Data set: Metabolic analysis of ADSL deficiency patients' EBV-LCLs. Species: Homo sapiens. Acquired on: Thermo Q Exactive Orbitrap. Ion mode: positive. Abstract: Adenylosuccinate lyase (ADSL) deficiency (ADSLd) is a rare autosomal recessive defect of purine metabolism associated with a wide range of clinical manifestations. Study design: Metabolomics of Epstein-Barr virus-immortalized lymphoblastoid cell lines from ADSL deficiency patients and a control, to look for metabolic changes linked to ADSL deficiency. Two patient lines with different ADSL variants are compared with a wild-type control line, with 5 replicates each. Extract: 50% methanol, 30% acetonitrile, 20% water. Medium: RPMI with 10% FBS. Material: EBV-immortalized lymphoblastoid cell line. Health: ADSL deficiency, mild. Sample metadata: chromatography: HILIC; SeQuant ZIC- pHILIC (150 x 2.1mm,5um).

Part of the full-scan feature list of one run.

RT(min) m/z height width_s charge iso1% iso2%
11.73 212.043 1.6e6 9 - - -
11.79 171.113 9.5e6 15 - - -
11.79 146.980 3.0e6 14 - - -
11.81 144.982 6.8e6 97 - - -
11.81 166.098 3.0e6 33 - - -
11.81 143.082 2.6e6 49 - - -
11.81 148.097 1.6e6 405 - - -
11.83 128.954 2.0e6 16 - - -
11.83 157.170 1.0e6 54 - - -
12.07 166.098 2.5e6 22 - - -
12.13 428.037 7.6e6 15 1 10 2
12.13 146.980 2.8e6 18 - - -
12.19 136.062 3.3e6 28 1 5 -
12.21 104.107 6.1e6 5 - - -
12.28 166.097 2.5e6 8 - - -
12.34 104.107 3.3e7 8 - - -
12.34 146.980 2.4e6 5 - - -
12.42 146.980 2.6e6 6 - - -
12.42 166.097 2.3e6 6 - - -
12.44 104.107 7.4e7 15 1 0 -
12.44 131.118 7.8e6 14 1 7 -
12.44 105.110 4.2e6 14 1 2 -
12.44 114.091 2.4e6 21 1 7 -
12.51 166.098 2.3e6 193 - - -
12.53 171.113 6.7e6 25 - - -
12.61 171.113 6.5e6 6 - - -
12.68 618.073 8.8e5 20 - - -
12.74 142.948 8.8e5 166 - - -
12.76 144.982 5.8e6 55 - - -
12.84 242.642 3.2e6 10 2 24 -
12.84 265.112 1.6e6 24 1 14 6
13.01 171.113 7.4e6 33 - - -
13.03 621.318 2.0e6 34 - - -
13.07 621.569 1.7e6 34 - - -
13.07 710.507 1.6e6 26 - - -
13.07 621.193 1.5e6 31 - - -
13.07 212.091 1.2e6 34 - - -
13.09 709.934 4.8e6 34 1 3 -
13.09 710.077 4.5e6 33 - - -
13.09 508.003 4.4e6 23 1 12 3
13.09 710.221 3.5e6 39 - - -
13.11 709.791 3.7e6 43 - - -
13.11 710.364 2.6e6 33 - - -
13.14 828.089 2.3e6 39 3 77 -
13.14 621.444 1.9e6 29 - - -
13.14 827.922 1.7e6 33 3 133 -
13.14 709.648 1.7e6 29 1 41 -
13.14 621.694 1.1e6 31 - - -
13.28 136.062 7.7e6 6 1 6 -
13.32 247.094 1.3e6 37 - - -
13.62 171.113 7.0e6 43 - - -
13.64 203.150 5.3e6 14 1 8 -
13.68 144.982 5.0e6 75 - - -
13.70 146.980 2.2e6 30 - - -
13.75 124.087 4.4e6 263 - - -
13.81 160.076 2.9e6 28 - - -
13.87 234.077 4.9e6 164 1 8 5
13.87 177.102 1.2e6 27 1 10 -
14.04 171.113 6.5e6 23 - - -
14.04 146.980 2.2e6 9 - - -
14.08 369.250 1.0e6 14 1 20 -
14.13 189.160 3.4e6 12 1 10 -
14.47 116.071 2.0e6 18 1 5 -
14.49 133.097 2.3e6 14 1 6 -
14.49 146.980 2.2e6 38 - - -
14.60 171.113 6.5e6 11 - - -
14.62 161.128 3.9e6 13 1 8 -
14.62 144.102 1.0e6 13 1 8 -
14.85 171.113 6.0e6 15 - - -
14.85 322.077 9.4e5 10 1 12 -
15.00 246.181 1.6e6 13 1 12 -
15.04 171.113 6.0e6 10 - - -
15.11 171.113 6.1e6 13 - - -
15.23 144.982 5.0e6 42 - - -
15.28 157.170 1.1e6 228 - - -
15.30 146.980 2.3e6 55 - - -
15.30 88.076 1.1e6 392 - - -
15.40 147.113 1.1e6 14 1 8 -
15.57 171.113 6.5e6 19 - - -
15.81 175.119 1.0e8 11 1 7 -
15.81 176.116 1.5e6 17 1 7 -
15.83 146.980 2.1e6 16 - - -
15.83 386.207 2.0e6 14 1 15 5
15.93 171.113 5.9e6 36 - - -
15.93 144.982 5.4e6 43 - - -
15.93 166.098 1.6e6 143 - - -
16.27 180.044 1.0e6 300 - - -
16.68 97.991 9.1e5 282 - - -
16.74 171.113 5.7e6 22 - - -
16.74 139.018 3.0e6 241 - - -
16.76 144.982 5.1e6 123 - - -
16.76 146.980 2.2e6 47 - - -
17.04 171.113 5.6e6 9 - - -
17.04 139.018 3.0e6 60 - - -
17.40 171.113 5.8e6 5 - - -
17.48 171.113 6.0e6 10 - - -
17.86 168.946 1.6e6 6 - - -
18.01 105.042 1.7e6 14 - - -
18.03 202.922 9.2e5 25 - - -
18.05 130.958 8.8e5 7 - - -
18.11 128.953 1.5e8 16 1 1 -
18.11 168.946 2.9e7 10 1 1 1
18.11 208.938 3.4e6 15 - - -
18.11 106.972 2.1e6 18 - - -
18.11 274.936 1.8e6 16 1 4 -
18.13 234.918 2.8e7 14 1 2 1
18.13 274.910 1.4e7 14 1 3 1
18.13 318.900 8.8e6 14 1 4 2
18.13 296.918 8.2e6 14 1 4 2
18.13 340.882 4.7e6 14 1 3 2
18.13 526.883 3.0e6 13 1 6 4
18.13 464.883 2.5e6 13 1 6 4
18.13 358.918 1.7e6 14 1 8 -
18.13 446.846 1.4e6 11 1 6 -
18.13 309.203 1.1e6 30 - - -
18.13 570.847 9.5e5 13 - - -
18.15 252.928 4.6e6 15 1 3 2
18.15 380.900 4.6e6 14 1 6 3
18.15 402.882 3.4e6 14 1 5 3
18.15 212.936 2.6e6 16 1 4 -
18.15 380.874 2.0e6 13 - - -
18.15 548.865 1.9e6 11 1 8 6
18.15 424.864 1.8e6 13 1 6 -
18.15 486.865 1.7e6 13 - - -
18.15 632.847 1.3e6 11 1 8 -
18.15 610.865 1.1e6 11 1 8 -
18.15 716.829 9.1e5 13 1 13 -
18.17 105.042 1.5e6 14 1 6 -
18.24 290.884 1.5e6 13 - - -
18.24 334.874 1.0e6 11 - - -
18.26 250.892 3.3e6 11 1 2 7
18.28 184.920 4.5e6 12 - - -
18.28 171.113 3.6e6 5 - - -
18.28 146.980 1.6e6 17 - - -
18.28 312.892 9.7e5 11 - - -
18.30 144.927 2.2e7 13 1 1 7
18.30 160.901 4.8e6 5 - - -
18.34 78.956 2.6e6 13 - - -
18.34 266.866 1.3e6 10 - - -
18.37 171.113 3.7e6 8 - - -
18.37 200.894 2.0e6 10 - - -
18.39 160.901 1.1e7 13 1 1 14
18.41 176.875 4.1e6 12 - - -
18.41 94.930 3.1e6 14 - - -
18.41 216.868 8.8e5 12 - - -
18.49 250.051 4.7e6 22 1 7 9
18.81 171.113 5.2e6 25 - - -
18.81 114.091 1.1e6 113 - - -
19.24 139.018 3.2e6 55 - - -
19.26 189.123 1.1e6 274 - - -
19.36 171.113 5.8e6 32 - - -
19.51 171.113 5.2e6 8 - - -
19.53 180.044 8.9e5 223 - - -
19.62 171.113 5.3e6 13 - - -
19.81 171.113 5.5e6 24 - - -
20.04 139.018 3.0e6 142 - - -
20.15 97.991 9.8e5 170 - - -
20.28 171.113 5.3e6 9 - - -
20.38 234.077 6.9e6 102 - - -
20.38 171.113 5.5e6 13 - - -
20.45 304.248 5.9e6 214 - - -
20.98 287.222 1.7e6 222 1 21 -
20.98 305.252 1.1e6 214 - - -
21.00 194.085 3.2e6 219 1 10 -
21.11 171.113 6.3e6 42 - - -
21.21 276.196 1.3e6 19 1 24 -
21.30 114.091 1.3e6 244 - - -
21.40 279.159 9.0e5 33 1 18 -
21.53 171.113 5.8e6 38 - - -
21.87 146.980 4.2e6 75 - - -
22.02 171.113 5.6e6 6 - - -
22.04 166.098 2.2e6 60 - - -
22.13 171.113 5.9e6 22 - - -
22.38 166.098 2.6e6 22 - - -
22.51 171.113 5.4e6 8 - - -
22.51 146.980 3.4e6 8 - - -
22.61 171.113 6.0e6 9 - - -
22.61 166.098 3.0e6 17 - - -
22.74 171.113 5.6e6 5 - - -
22.81 124.087 4.4e6 98 - - -
22.81 146.980 4.0e6 18 - - -
22.98 171.113 5.5e6 15 - - -
23.00 146.980 3.6e6 13 - - -
23.00 166.097 3.2e6 22 - - -
23.10 143.082 2.3e6 94 - - -
23.14 171.113 5.6e6 8 - - -
23.14 166.098 3.1e6 6 - - -
23.23 146.980 3.7e6 36 - - -
23.40 171.113 5.9e6 24 - - -
23.40 166.098 3.5e6 17 - - -
23.46 101.071 6.0e6 127 - - -
23.46 143.082 2.7e6 29 - - -
23.48 166.098 3.5e6 13 - - -
23.61 171.113 5.5e6 5 - - -
23.72 228.269 1.7e6 29 1 16 -
23.76 304.300 2.3e6 37 1 21 -
23.87 83.060 4.5e6 123 - - -
23.93 146.980 3.3e6 55 - - -
24.39 165.114 2.4e6 181 - - -
24.46 143.082 3.3e6 52 - - -
24.52 83.060 5.4e6 45 - - -
24.63 171.113 5.9e6 69 - - -
24.73 124.087 6.5e6 117 - - -
24.73 146.980 3.1e6 14 - - -
24.75 143.082 3.3e6 17 - - -
24.78 166.097 4.4e6 53 - - -
